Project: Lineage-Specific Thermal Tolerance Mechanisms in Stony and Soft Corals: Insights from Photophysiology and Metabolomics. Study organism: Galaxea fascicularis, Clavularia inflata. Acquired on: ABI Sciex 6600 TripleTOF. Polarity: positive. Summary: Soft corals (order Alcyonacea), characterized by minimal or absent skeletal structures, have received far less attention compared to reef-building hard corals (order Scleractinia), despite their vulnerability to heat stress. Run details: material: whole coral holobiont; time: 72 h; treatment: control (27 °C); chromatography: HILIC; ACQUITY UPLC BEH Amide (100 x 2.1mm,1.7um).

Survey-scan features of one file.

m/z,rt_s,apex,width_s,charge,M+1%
277.089,303,8.1e6,4,-,-
97.076,303,4.9e6,13,-,-
101.071,303,4.0e6,11,-,-
146.075,303,3.5e6,6,-,-
95.060,303,3.2e6,8,-,-
145.049,303,3.1e6,3,-,-
205.120,303,2.5e6,5,-,-
325.131,303,2.5e6,7,-,-
87.055,303,1.6e6,14,-,-
164.093,303,1.6e6,13,-,-
188.093,303,1.4e6,9,-,-
114.066,303,1.2e6,9,-,-
177.113,303,1.2e6,6,-,-
139.098,303,1.1e6,6,-,-
161.094,303,9.3e6,6,-,-
146.074,303,4.0e6,9,-,-
361.160,303,3.8e6,4,-,-
402.260,303,2.7e6,4,-,-
112.087,303,1.8e6,11,-,-
125.025,303,1.4e6,30,-,-
244.167,304,7.5e6,3,-,-
274.103,304,5.7e6,7,-,-
112.062,304,2.5e6,9,-,-
192.079,304,2.4e6,3,-,-
147.078,304,2.4e6,8,-,-
398.374,304,2.4e6,13,-,-
273.144,304,1.8e6,3,-,-
158.081,304,1.6e6,12,-,-
102.055,305,3.3e6,5,-,-
203.103,305,2.4e6,8,-,-
162.084,305,2.0e6,3,-,-
175.098,305,1.7e6,11,-,-
200.093,305,1.6e6,8,-,-
177.077,305,1.5e6,3,-,-
189.113,305,1.3e6,11,-,-
127.073,305,1.1e6,7,-,-
408.042,305,1.1e6,6,-,-
180.077,305,4.3e6,3,-,-
130.086,305,3.4e6,4,-,-
220.129,305,2.6e6,6,-,-
214.144,305,1.8e6,3,-,-
187.098,305,1.4e6,7,-,-
97.040,305,1.3e6,5,-,-
110.060,305,1.3e6,9,-,-
199.098,305,1.1e6,5,-,-
99.066,305,1.1e6,9,-,-
679.282,306,5.3e6,3,1,30
276.155,306,2.9e6,5,-,-
90.055,306,2.6e6,3,-,-
146.092,306,2.0e6,7,-,-
146.093,306,1.8e6,3,-,-
415.171,306,1.8e6,9,-,-
244.129,306,1.5e6,5,-,-
202.108,306,1.2e6,7,-,-
159.066,306,1.1e6,6,-,-
140.002,307,1.5e7,30,-,-
228.145,307,7.0e6,5,-,-
204.105,307,4.9e6,3,-,-
192.123,307,4.5e6,9,-,-
162.085,307,2.2e6,3,-,-
196.096,307,1.8e6,3,-,-
162.069,307,1.5e6,4,-,-
285.144,307,1.4e6,8,-,-
301.139,307,7.7e6,3,-,-
162.067,307,2.9e6,7,-,-
206.139,307,2.5e6,3,-,-
112.062,307,2.0e6,5,-,-
96.044,307,1.0e6,9,-,-
87.044,309,1.2e7,5,-,-
86.060,309,7.6e6,5,-,-
193.020,309,3.5e6,5,-,-
333.213,309,3.4e6,4,-,-
104.071,310,1.0e7,5,-,-
156.113,310,6.2e6,5,-,-
71.061,310,3.7e6,5,-,-
88.087,310,3.6e6,5,-,-
101.095,311,1.5e6,5,-,-
245.149,311,5.5e6,7,-,-
160.108,312,7.8e6,3,-,-
322.990,312,1.8e6,11,-,-
289.139,313,5.6e6,5,-,-
196.133,313,4.6e6,5,-,-
136.062,313,1.2e6,36,-,-
85.051,313,1.1e6,7,-,-
204.105,313,1.1e6,3,-,-
160.088,313,8.3e6,7,-,-
88.076,313,8.0e6,7,-,-
105.110,313,5.7e6,11,-,-
173.082,313,2.1e6,22,-,-
215.104,313,1.5e6,17,-,-
160.114,313,1.4e6,6,-,-
177.077,313,1.3e6,34,-,-
180.077,313,1.0e6,5,-,-
179.093,313,1.0e6,4,-,-
160.104,314,1.0e7,3,-,-
118.086,314,6.8e6,5,-,-
116.071,314,4.4e6,7,-,-
124.087,314,3.9e6,30,-,-
112.062,314,3.1e6,7,-,-
203.102,314,2.5e6,5,-,-
